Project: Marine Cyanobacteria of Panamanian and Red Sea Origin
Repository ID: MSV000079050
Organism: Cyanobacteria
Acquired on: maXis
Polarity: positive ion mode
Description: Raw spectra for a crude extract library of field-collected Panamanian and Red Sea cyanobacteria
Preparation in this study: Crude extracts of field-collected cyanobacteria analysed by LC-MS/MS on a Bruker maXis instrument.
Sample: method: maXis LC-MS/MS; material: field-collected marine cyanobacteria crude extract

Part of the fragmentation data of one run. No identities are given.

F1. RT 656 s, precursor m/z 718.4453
strong (>30%): 360.3266 718.4502
medium (5-30%): 105.0681 122.0952 316.1566 334.1620 352.1761 361.3285 658.4297 716.4387
weak (<5%): 130.0442 135.1164 184.0723 277.1033 288.1572 371.1873 463.2997 505.3263

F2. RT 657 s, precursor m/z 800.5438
strong (>30%): 624.5159 800.5486
medium (5-30%): 184.0718 230.1029 333.1871 360.1807 360.3354 361.3232 441.3712 463.3019 487.2853 515.6207 625.5274 628.5402 744.4456 797.5851 797.6530 798.5045

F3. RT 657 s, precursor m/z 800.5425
strong (>30%): 624.5159 800.5506
medium (5-30%): 105.0741 184.0747 202.0975 257.2545 314.1756 316.1899 360.1828 360.3254 361.3312 365.1985 388.2383 398.2821 625.5151 627.5435 628.3807 740.4744

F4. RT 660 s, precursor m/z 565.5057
strong (>30%): 563.3154 563.3530 565.5073
medium (5-30%): 105.0693 166.1432 169.0898 194.1753 227.1572 242.1791 266.1504 283.2125 297.2346 298.2291 391.2210 438.2787 479.3683 503.2567 563.5073

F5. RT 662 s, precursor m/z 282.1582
strong (>30%): 182.0621 282.1606
medium (5-30%): 133.1003 152.0536 153.0596 169.0528 178.0681 192.0798
weak (<5%): 120.0079 124.0171 132.0838 164.0493 180.0842 183.0680 210.0958 236.1496 250.1398 278.1506

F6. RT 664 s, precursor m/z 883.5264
strong (>30%): 591.2596 609.2671 883.5309
medium (5-30%): 97.0736 108.0592 148.0795 408.3199 467.2850 473.3461 531.2294 532.2351 536.2158 548.2380 549.2513 592.2615 593.2601 608.2502 610.2756

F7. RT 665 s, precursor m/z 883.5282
strong (>30%): 591.2572 609.2722 883.5371
medium (5-30%): 459.2604 472.2379 495.3526 536.2393 537.3900 548.2419 549.2419 550.2603 559.2298 593.2440 608.2675 609.3449 610.2663 879.5801 880.5865

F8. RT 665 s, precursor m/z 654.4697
strong (>30%): 326.3416 654.4791
medium (5-30%): 161.0971 205.0850 207.0979 233.0755 234.0812 256.2594 261.0756 279.0855 297.0953 327.3437 353.1592 353.2061 465.2768 627.4686 628.4782 651.4095

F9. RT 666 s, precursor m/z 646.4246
strong (>30%): 644.4122 646.4279
medium (5-30%): 223.0971 234.1493 241.1064 256.1368 274.1417 280.1552 302.1357 320.1489 326.3409 362.1573 472.2671 473.2746 474.2859 534.2999 584.3876 586.4080

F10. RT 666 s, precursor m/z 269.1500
strong (>30%): 269.1512
medium (5-30%): 99.0273 111.0255 135.1158 152.0472 153.0584 169.0547 180.0824 182.0641 183.0720 205.1922 208.0749 208.1039
weak (<5%): 164.0536 166.0696 170.0617 201.0908 246.1383

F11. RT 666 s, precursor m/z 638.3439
strong (>30%): 638.3453
medium (5-30%): 182.0789 280.1516 292.1569 320.1503 390.2433 399.3004 450.2829 461.2279 462.2370 545.2456 559.2668 577.4553 587.2684 610.3495 611.3475 635.4241 635.4780

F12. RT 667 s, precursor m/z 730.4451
strong (>30%): 730.4486
medium (5-30%): 254.1582 260.1630 272.1652 282.1462 288.1576 300.1568 306.1679 318.1722 319.1624 324.1809 346.1639 347.1684 477.3185 610.3988 670.4264 672.4424 727.5248

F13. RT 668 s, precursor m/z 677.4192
strong (>30%): 677.4236
medium (5-30%): 131.0487 207.1022 261.0768 279.0870 388.2424 393.1528 453.1714 505.2739 506.2757 561.3326 566.2984 602.3495 617.3986 618.4085 631.3494 674.4609 675.4683

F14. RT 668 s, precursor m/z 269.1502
strong (>30%): 269.1516
medium (5-30%): 154.0640 169.0522 182.0630 202.0944
weak (<5%): 96.9699 97.0111 125.0914 135.1165 152.0495 153.0584 164.0534 172.1073 183.0670 190.0694 192.0850 196.0776 206.0981

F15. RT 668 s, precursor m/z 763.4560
strong (>30%): 760.5010 763.4627
medium (5-30%): 105.0715 133.1012 146.1161 203.1500 272.1637 323.0996 402.2950 477.3253 522.3824 531.3091 588.3430 591.3176 703.4312 759.5840 760.9589 761.5012

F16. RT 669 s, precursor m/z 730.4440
strong (>30%): 730.4499
medium (5-30%): 249.1061 254.1517 260.1606 282.1476 288.1650 300.1609 306.1683 318.1732 328.1510 346.1650 364.1752 498.2872 558.3058 559.3157 560.3237 670.4321 672.4425

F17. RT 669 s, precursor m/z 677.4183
strong (>30%): 677.4210
medium (5-30%): 207.1028 251.1043 279.0849 393.1509 394.1669 505.2821 506.2773 565.2961 617.4042 618.4023 619.3962 674.4648 675.4642
weak (<5%): 280.0884 436.1552 562.3268 630.3182

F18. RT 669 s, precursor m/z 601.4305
strong (>30%): 599.4911 601.4364
medium (5-30%): 105.0715 151.0797 183.1134 213.1419 215.0820 228.1640 230.1050 233.1167 261.1182 279.1223 331.2141 332.2140 369.2319 431.2367 479.3625 599.4242

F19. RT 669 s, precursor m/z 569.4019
strong (>30%): 181.0496 200.1273 207.0652 253.0703 309.1322 327.1409 566.5107 567.4517
medium (5-30%): 105.0685 161.0588 163.0770 209.0798 235.0586 254.0750 271.0841 303.1950 567.3644 567.5189

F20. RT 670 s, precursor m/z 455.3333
strong (>30%): 153.0541 171.0650 283.1884
medium (5-30%): 154.0556 284.1921
weak (<5%): 74.9333 121.9459 125.0556 172.0702 181.0514 181.0870 195.0638 269.1353 413.2662 436.3956 436.4601 453.3264 453.4093

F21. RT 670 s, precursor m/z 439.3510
strong (>30%): 439.3556
medium (5-30%): 119.0866 123.0818 135.1215 139.0420 158.1184 181.0479 205.1965 215.1770 219.1286 230.0966 265.2649 325.2587 355.2959 422.2982 423.3713 437.2341 437.3669

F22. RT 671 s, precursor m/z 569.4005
strong (>30%): 163.0746 181.0484 207.0632 253.0695 309.1307 327.1443 567.4507
medium (5-30%): 105.0701 153.0520 161.0574 179.0692 208.0654 209.0792 235.0600 254.0753 283.1196 566.3694 566.5128

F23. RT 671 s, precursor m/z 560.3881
strong (>30%): 558.3754 560.3915
medium (5-30%): 133.0633 151.0753 179.0701 181.1221 197.0799 198.0789 236.1265 334.1261 336.1380 446.2543 447.2557 448.2691 449.2664 451.2331 557.4462 558.4379

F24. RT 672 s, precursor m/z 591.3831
strong (>30%): 591.3867
medium (5-30%): 188.1069 479.2637 589.4249
weak (<5%): 135.1140 139.1125 145.0698 147.0817 191.0704 297.0951 367.1375 473.2856 480.2584 558.6490 579.2604 588.4647 588.5331 589.4474

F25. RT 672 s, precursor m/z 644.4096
strong (>30%): 644.4146
medium (5-30%): 223.0943 228.1393 234.1499 246.1513 256.1314 274.1461 280.1559 284.1326 320.1480 472.2657 474.2812 478.3190 584.3949 586.4086 587.4109 641.4449 642.4512

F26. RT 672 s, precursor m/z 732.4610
strong (>30%): 730.4518 732.4672
medium (5-30%): 233.1189 260.1627 282.1537 300.1607 306.1699 322.1627 324.1781 448.1940 500.3041 612.4296 620.3383 670.4280 672.4443 728.5767 729.4926 729.5407

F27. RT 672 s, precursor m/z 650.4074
strong (>30%): 205.0841 223.0961 647.4312 648.4371 650.4031
medium (5-30%): 177.0910 224.1002 235.0974 241.1088 265.1087 284.1485 297.0935 353.1588 477.2411 530.3835 535.3105 591.4152 646.4276

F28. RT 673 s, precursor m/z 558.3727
strong (>30%): 558.3766
medium (5-30%): 181.1240 186.1138 197.0788 208.1359 216.1037 236.1293 237.1274 254.1382 290.1711 305.1757 334.1274 369.2221 388.2474 446.2507 447.2545 448.2654 500.3698

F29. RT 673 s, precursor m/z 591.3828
strong (>30%): 591.3876
medium (5-30%): 479.2633 589.3685 589.4240
weak (<5%): 105.0721 108.1316 137.0560 191.0721 196.1563 227.1572 253.0660 303.1517 375.3409 461.2596 480.2746 489.2981 589.2599 589.5651

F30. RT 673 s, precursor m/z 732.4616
strong (>30%): 730.4544 732.4646
medium (5-30%): 169.1688 292.2160 304.1539 306.1691 324.1737 346.1630 474.2772 535.2734 536.2708 561.3278 613.4263 671.4348 672.4447 688.3828 714.5663 729.4766

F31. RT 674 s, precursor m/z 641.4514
strong (>30%): 216.1369 262.1422 280.1544 296.1502 362.1562 472.2632 474.2803 477.3194 478.3170 584.3840 586.4075 639.4307 641.4529
medium (5-30%): 217.1451 234.1508 340.1734 452.3030 473.2758

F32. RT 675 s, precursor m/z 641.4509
strong (>30%): 216.1341 234.1476 262.1461 278.1374 280.1556 340.1735 414.2563 472.2681 474.2833 477.3170 534.3125 584.3949 586.4152 639.4354 641.4520
medium (5-30%): 232.1303 275.1443 360.1354

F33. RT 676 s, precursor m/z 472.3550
strong (>30%): 153.0543 171.0648
medium (5-30%): 107.0505 125.0585 135.0431 154.0582 155.0607 172.0680 283.1877
weak (<5%): 97.0640 138.1011 173.0714 248.0947 288.2925 365.1922 374.3357 395.3098 454.3833

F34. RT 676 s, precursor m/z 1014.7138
strong (>30%): 560.3932 561.3963
medium (5-30%): 477.3185 478.3224 500.3679 558.3762 559.3772 562.3978 563.3569 564.3574
weak (<5%): 197.0791 234.1118 388.2390 448.2702 451.2210 479.3252 498.3545 565.3657

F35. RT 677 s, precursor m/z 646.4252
strong (>30%): 646.4291
medium (5-30%): 207.1389 234.1489 262.1456 280.1551 298.1638 414.2585 474.2814 526.3818 534.3054 559.2715 586.4061 644.4152
weak (<5%): 216.1382 244.1306 587.2628 587.4061 633.3116

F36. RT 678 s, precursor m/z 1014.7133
strong (>30%): 560.3912 561.3945
medium (5-30%): 477.3193 478.3249 558.3764 559.3774 562.3959 563.3537
weak (<5%): 153.0518 236.1235 237.1316 254.1403 386.2333 448.2659 498.3517 500.3701 501.3783 564.3630

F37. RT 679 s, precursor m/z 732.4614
strong (>30%): 732.4633
medium (5-30%): 242.1531 244.1772 245.1135 260.1624 261.1525 270.1479 288.1571 306.1729 366.1967 477.3061 500.2984 612.4239 672.4535 728.4951 729.4844 730.4536 730.5102

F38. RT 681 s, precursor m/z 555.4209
strong (>30%): 190.1226 236.1292 254.1421 366.2579 386.2282 391.2803 552.4975
medium (5-30%): 181.1188 189.0927 209.1226 216.1024 234.1113 235.1500 237.1305 255.1385 289.1937 392.2833 500.3629

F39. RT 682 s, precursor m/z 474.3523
strong (>30%): 474.3559
medium (5-30%): 171.0646 472.3382
weak (<5%): 97.0627 125.0569 153.0546 172.0678 250.1036 251.1111 253.0723 283.1802 293.8294 305.1467 362.2311 363.2338 413.2534 457.3992 472.4535

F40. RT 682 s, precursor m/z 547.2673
strong (>30%): 547.2698
medium (5-30%): 473.1945 475.2083 476.2220 477.2217 487.2443 504.2497 516.2488 517.2557 519.2730
weak (<5%): 447.1826 461.2000 474.2022 488.2465 489.2258 505.2574 515.2448 532.2425

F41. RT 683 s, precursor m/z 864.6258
strong (>30%): 474.3553 475.3586 477.3189
medium (5-30%): 362.2286 413.2633 472.3376 476.3570 478.3205 479.3347
weak (<5%): 107.0473 248.1277 333.1472 360.2122 365.1967 366.1981 391.2755 414.2652 417.2875

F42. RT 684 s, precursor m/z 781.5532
strong (>30%): 391.2823 393.2976 413.2676 414.2692
medium (5-30%): 279.1581 301.1394 392.2852 394.2994 415.2743
weak (<5%): 171.0067 184.0704 189.0153 281.1726 302.1408 395.3031 777.5756 778.5771 781.5531

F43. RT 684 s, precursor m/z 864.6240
strong (>30%): 474.3564 475.3569 477.3180
medium (5-30%): 362.2282 413.2647 472.3383 476.3603 478.3197
weak (<5%): 150.8322 363.2373 365.1943 414.2682 415.3444 417.2854 473.3369 477.1143 479.3362 557.5344

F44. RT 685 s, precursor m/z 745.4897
strong (>30%): 743.5069 745.4905
medium (5-30%): 254.1531 282.1493 282.2796 311.2555 318.1675 337.1798 352.2366 536.5193 624.4063 663.5062 664.4955 684.4399 685.4716 686.4711 742.4771 742.6337

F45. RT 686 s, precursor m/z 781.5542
strong (>30%): 391.2821 413.2670
medium (5-30%): 301.1411 392.2846 414.2708
weak (<5%): 189.0154 279.1570 302.1457 393.2932 394.2990 415.2706 431.2739 777.5620

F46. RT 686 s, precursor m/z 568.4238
strong (>30%): 565.5082 568.4283
medium (5-30%): 145.0985 157.0995 158.1052 173.1305 182.1071 183.1176 185.1287 211.1478 230.1158 266.1391 283.2073 338.2540 400.2460 476.3647 512.3693 566.5099

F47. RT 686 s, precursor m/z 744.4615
strong (>30%): 744.4707
medium (5-30%): 255.1634 272.1624 291.1487 300.1650 318.1678 336.1785 374.2132 379.2260 491.3448 512.3002 572.3157 624.4341 625.4466 684.4487 685.4672 741.5199 741.5975

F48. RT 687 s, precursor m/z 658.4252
strong (>30%): 658.4294
medium (5-30%): 228.1403 246.1485 274.1440 292.1539 310.1642 486.2810 538.3901 546.3032 598.4058 599.4070
weak (<5%): 200.1433 201.1261 256.1342 314.1346 426.2589 487.2867 655.4611

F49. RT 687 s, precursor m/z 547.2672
strong (>30%): 547.2712
medium (5-30%): 202.1237 248.1280 266.1381 378.2631 435.2527 447.2166 461.2193 473.1962 476.2251 488.2211 489.2365 489.2667 516.2488 517.2630 518.2637 521.2883 545.5488

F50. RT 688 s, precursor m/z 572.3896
strong (>30%): 572.3934
medium (5-30%): 202.1232 248.1274 266.1379 400.2465 460.2682
weak (<5%): 175.1127 220.1337 230.1158 288.1210 317.1711 348.1401 401.2485 461.2670 512.3674 513.3739 569.4294 570.4347

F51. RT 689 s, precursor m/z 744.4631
strong (>30%): 744.4684
medium (5-30%): 254.1516 272.1632 282.1541 300.1578 311.2611 318.1695 336.1799 379.2229 391.2813 491.3438 572.3187 624.4255 663.4975 684.4413 685.4665 686.4776 742.5015

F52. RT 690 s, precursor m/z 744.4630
strong (>30%): 744.4683
medium (5-30%): 254.1521 272.1598 300.1596 318.1687 336.1761 338.3362 379.2213 380.3153 491.3522 624.4290 625.4402 684.4492 685.4705 740.5294 741.5250 741.6132 742.6106

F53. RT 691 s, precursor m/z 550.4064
strong (>30%): 202.1235 248.1287 266.1394
medium (5-30%): 157.1018 174.1273 175.1127 193.1229 203.1245 220.1334 221.1167 225.1222 230.1218 249.1316 267.1426 337.2454 378.2649 379.2673
weak (<5%): 159.1138

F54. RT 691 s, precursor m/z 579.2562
strong (>30%): 503.2445 579.2603
medium (5-30%): 147.1148 228.1455 274.1424 292.1571 352.1712 420.2278 421.2353 447.2513 492.2110 504.2469 507.2807 535.2682 536.2745 551.2617 576.3983 577.3731

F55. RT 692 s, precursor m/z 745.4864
strong (>30%): 685.4775 742.6114 745.4880
medium (5-30%): 272.1642 318.1677 336.1813 338.3419 379.2259 380.3186 412.3683 491.3446 573.3317 624.4204 684.4461 686.4848 741.5292 742.5283 743.5022

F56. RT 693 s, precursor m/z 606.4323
strong (>30%): 276.1597 606.4358
medium (5-30%): 146.1159 189.1266 190.1273 217.1238 235.1337 246.1111 248.1292 258.1468 277.1595 294.1684 322.1630 336.1805 382.1909 434.2883 435.2864 603.4131

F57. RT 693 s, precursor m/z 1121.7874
strong (>30%): 572.3938 573.3944
medium (5-30%): 460.2715 574.3968 658.4258 659.4300 659.4695
weak (<5%): 146.1181 198.8816 236.1304 266.1113 486.3606 487.3568 578.3805 656.4641 659.5646 660.4811 1119.7428

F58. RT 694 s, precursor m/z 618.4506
strong (>30%): 372.2376 390.2471 561.2836
medium (5-30%): 358.2281 365.1707 373.2403 391.2491 460.2215 461.2302 473.2330 533.2526 562.2913 563.3104 593.2701 600.4440 615.4818 616.4291 618.4539

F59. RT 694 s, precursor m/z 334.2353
strong (>30%): 111.1175 139.1430 195.0936 207.2069 226.2133 235.2082 240.2715 254.2893 296.3360 303.3061 321.3111 332.3287
medium (5-30%): 95.0862 109.0995 128.1067 137.1339 177.1620 265.2507

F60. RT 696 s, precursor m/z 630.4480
strong (>30%): 376.2319 561.2896 627.5234 628.4456 630.4507
medium (5-30%): 155.0847 222.0947 233.1439 377.2271 460.2266 461.2370 520.2811 533.2473 563.2917 607.2886 612.4481 627.4373 628.5251
